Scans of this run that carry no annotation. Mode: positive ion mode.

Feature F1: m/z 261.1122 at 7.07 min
    261.1086,1.00
    107.0367,0.54
    208.1089,0.49
    163.1115,0.46
    257.1794,0.46
    219.0486,0.43
    243.0993,0.43
    180.1429,0.40
    218.1199,0.38
    245.0682,0.36
    137.0964,0.33
    219.0692,0.31
    242.1425,0.28
    225.1839,0.14
    97.0007,0.05

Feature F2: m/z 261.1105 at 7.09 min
    261.1078,1.00
    259.0856,0.93
    176.0678,0.84
    95.0817,0.64
    237.9965,0.57
    227.1715,0.54
    228.1643,0.50
    128.9806,0.24
    77.8936,0.08

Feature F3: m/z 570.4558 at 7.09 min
    570.4552,1.00
    134.0871,0.38
    158.9693,0.37
    226.9978,0.37
    249.1582,0.34
    407.0523,0.32
    553.4229,0.32
    101.0595,0.31
    317.0416,0.30
    231.1496,0.30
    259.9727,0.28
    389.0285,0.28
    219.0629,0.28
    271.2624,0.28
    554.4320,0.28
    261.0796,0.27
    383.1852,0.27
    551.3892,0.27
    337.1060,0.26
    89.0570,0.26
    133.0854,0.25
    544.7902,0.24

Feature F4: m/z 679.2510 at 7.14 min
    365.1372,1.00
    337.1055,0.64
    366.1406,0.27
    338.1077,0.14
    367.1433,0.06
    339.1101,0.06
    243.0995,0.03

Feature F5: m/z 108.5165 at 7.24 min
    95.5085,1.00
    87.0053,0.85
    98.5108,0.54

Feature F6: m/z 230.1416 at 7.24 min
    230.1419,1.00
    189.1145,0.62
    178.9970,0.53
    211.0407,0.49
    149.0800,0.42
    211.2169,0.40
    218.0723,0.39
    184.9119,0.38
    207.0029,0.36
    133.1013,0.34
    124.8510,0.27

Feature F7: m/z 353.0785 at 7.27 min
    353.0758,1.00
    351.1915,0.77
    351.2148,0.65
    185.0847,0.53
    77.0047,0.46
    351.2021,0.46
    332.3091,0.45
    184.0737,0.45
    251.1635,0.44
    331.3003,0.43
    344.2899,0.43
    102.0851,0.41
    349.3132,0.40
    240.2368,0.38
    334.3014,0.38
    343.3536,0.38
    168.0398,0.36
    351.2515,0.35
    191.0190,0.34
    216.9199,0.34
    313.2825,0.34
    351.1435,0.34

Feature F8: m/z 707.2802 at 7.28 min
    365.1343,1.00
    184.0729,0.35
    366.1385,0.33
    337.1037,0.28
    174.9509,0.16
    270.1008,0.14
    310.2746,0.13
    280.0437,0.12
    705.5920,0.12
    163.0804,0.11
    414.1204,0.11
    337.9604,0.11
    642.9351,0.11
    703.5795,0.11
    391.2776,0.10
    161.0333,0.10
    128.9532,0.10
    395.0677,0.10
    178.1972,0.10
    366.1898,0.10
    434.3199,0.10
    628.5008,0.09

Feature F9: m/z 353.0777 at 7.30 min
    331.3016,1.00
    351.2199,0.77
    265.2746,0.47
    343.7813,0.45
    221.2333,0.40
    351.2467,0.39
    181.9182,0.36
    97.0454,0.31
    333.8039,0.31
    178.0514,0.29
    264.2752,0.28
    184.2124,0.26
    353.0767,0.25
    133.0875,0.25
    313.2785,0.25
    253.8549,0.24
    89.0419,0.23
    201.1278,0.22
    284.1840,0.22
    293.1778,0.20
    332.7986,0.15
    184.1423,0.13

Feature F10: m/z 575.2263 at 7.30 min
    365.1344,1.00
    261.1068,0.64
    337.1037,0.53
    366.1385,0.27
    363.2366,0.25
    153.8233,0.25
    231.0979,0.21
    367.1265,0.21
    573.2736,0.21
    227.1592,0.20
    515.2787,0.20
    231.0616,0.19
    365.1752,0.18
    290.8713,0.17
    378.3130,0.17
    315.0798,0.17
    289.1550,0.16
    338.1617,0.16
    573.1641,0.16
    158.1280,0.15
    496.4305,0.15
    514.8276,0.15

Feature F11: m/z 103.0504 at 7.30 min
    103.0475,1.00
    86.0567,0.38

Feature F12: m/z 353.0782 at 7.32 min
    351.2155,1.00
    353.0823,0.73
    168.0452,0.61
    208.2490,0.60
    95.0836,0.58
    336.3003,0.57
    247.2352,0.55
    292.1069,0.54
    141.0932,0.53
    268.8124,0.52
    351.2670,0.52
    351.1217,0.50
    166.0951,0.45
    184.8850,0.44
    117.0757,0.42
    331.2987,0.42
    127.1090,0.41
    286.8243,0.40
    231.0558,0.36
    313.2923,0.32
    185.1689,0.28
    148.0722,0.25

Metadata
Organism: Homo sapiens
MS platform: maXis
Preparation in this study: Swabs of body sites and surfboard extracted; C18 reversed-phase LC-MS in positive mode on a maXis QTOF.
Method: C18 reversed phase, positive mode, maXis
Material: skin swab: Ear
Dataset: Surferbiome Ireland
MassIVE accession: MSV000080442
